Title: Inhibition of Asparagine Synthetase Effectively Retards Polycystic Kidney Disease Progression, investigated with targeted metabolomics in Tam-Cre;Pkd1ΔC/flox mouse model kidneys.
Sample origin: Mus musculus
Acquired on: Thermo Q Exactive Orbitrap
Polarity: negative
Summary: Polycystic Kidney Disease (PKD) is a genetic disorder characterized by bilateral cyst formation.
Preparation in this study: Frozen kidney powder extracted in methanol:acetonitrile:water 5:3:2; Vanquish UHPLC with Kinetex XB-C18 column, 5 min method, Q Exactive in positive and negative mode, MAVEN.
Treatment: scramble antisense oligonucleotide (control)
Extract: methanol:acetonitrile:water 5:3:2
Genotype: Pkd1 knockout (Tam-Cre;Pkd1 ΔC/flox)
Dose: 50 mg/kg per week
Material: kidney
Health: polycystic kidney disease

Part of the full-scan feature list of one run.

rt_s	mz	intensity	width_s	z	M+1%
148	85.836	7.5e4	2	-	-
148	345.168	7.4e4	5	-	-
148	128.035	6.4e4	2	-	-
149	131.035	8.6e4	8	-	-
149	612.386	7.1e4	2	-	-
149	221.082	7.1e4	2	-	-
149	555.481	5.8e5	2	1	40
149	629.497	4.7e5	1	1	63
149	605.406	2.2e5	2	-	-
149	429.286	2.0e5	1	-	-
149	97.328	1.9e5	2	-	-
149	907.534	1.4e5	3	1	47
149	136.863	1.4e5	2	-	-
149	841.579	1.2e5	2	-	-
149	389.331	2.2e5	52	-	-
149	375.278	1.9e5	5	-	-
149	369.301	1.3e5	2	-	-
149	531.391	1.2e5	2	-	-
149	341.270	1.2e5	1	-	-
149	455.277	1.1e5	3	-	-
149	561.438	1.0e5	7	-	-
149	588.343	8.6e4	2	-	-
149	171.066	7.3e4	4	-	-
150	271.228	4.3e5	2	1	15
150	166.994	2.5e5	30	-	-
150	65.015	1.1e5	5	-	-
150	136.893	8.9e4	9	-	-
150	215.056	8.1e4	4	-	-
150	405.286	8.0e4	8	-	-
150	321.243	7.5e4	2	-	-
150	236.971	6.7e4	2	-	-
150	101.934	6.7e4	4	-	-
150	75.009	8.7e4	2	-	-
150	132.868	5.4e5	50	-	-
150	461.291	2.1e5	3	-	-
150	526.294	1.1e5	3	-	-
150	146.912	1.1e5	2	-	-
150	185.082	9.4e4	11	-	-
150	218.858	7.9e4	11	-	-
150	216.857	7.7e4	5	-	-
150	99.926	6.1e5	2	-	-
150	141.017	2.6e5	18	-	-
150	611.384	2.2e5	26	-	-
150	157.051	1.7e5	12	-	-
150	687.578	1.3e5	6	-	-
150	259.119	1.2e5	6	-	-
150	352.202	1.2e5	3	-	-
150	766.539	1.0e5	4	-	-
150	487.419	9.4e4	3	-	-
151	134.897	1.3e5	4	-	-
151	259.082	1.0e5	2	-	-
151	586.531	9.4e4	5	-	-
151	528.273	1.6e5	3	-	-
151	342.173	1.2e5	2	-	-
151	134.047	8.8e4	8	-	-
151	797.534	7.1e5	2	1	39
151	631.513	4.3e5	1	-	-
151	476.278	1.9e5	5	-	-
151	389.282	9.6e4	3	-	-
151	313.165	9.2e4	2	-	-
151	467.232	8.8e4	2	-	-
151	742.538	7.0e4	6	-	-
151	135.043	6.9e4	1	-	-
151	87.009	3.5e5	10	-	-
151	160.937	3.2e5	3	-	-
151	804.575	2.3e5	6	-	-
151	240.059	1.3e5	1	-	-
151	580.866	1.2e5	2	-	-
151	169.051	9.2e4	2	-	-
151	877.509	8.6e4	4	-	-
151	93.824	8.3e4	5	-	-
151	242.176	6.9e4	6	-	-
151	511.369	6.6e4	2	-	-
152	239.060	7.1e5	2	-	-
152	251.202	6.0e5	2	1	19
152	743.487	3.2e5	3	1	46
152	223.028	3.0e5	2	-	-
152	165.041	1.7e5	3	-	-
152	581.497	1.6e5	2	-	-
152	241.056	9.4e4	1	-	-
152	199.007	7.5e4	4	-	-
152	401.141	6.3e4	1	-	-
152	533.352	3.5e5	21	-	-
152	71.014	8.2e4	3	-	-
152	229.072	8.2e4	9	-	-
152	417.304	8.1e4	5	-	-
152	299.149	6.7e4	4	-	-
152	793.534	8.7e4	2	-	-
152	343.267	8.5e4	7	-	-
152	510.704	8.1e4	2	-	-
152	123.902	7.6e4	3	-	-
152	160.038	7.2e4	2	-	-
152	722.513	7.1e4	3	-	-
153	99.926	5.8e5	5	-	-
153	136.863	1.8e5	4	-	-
153	129.019	1.6e5	4	-	-
153	327.254	1.2e5	3	-	-
153	287.994	8.2e4	2	-	-
153	221.082	7.7e4	5	-	-
153	101.934	6.8e4	8	-	-
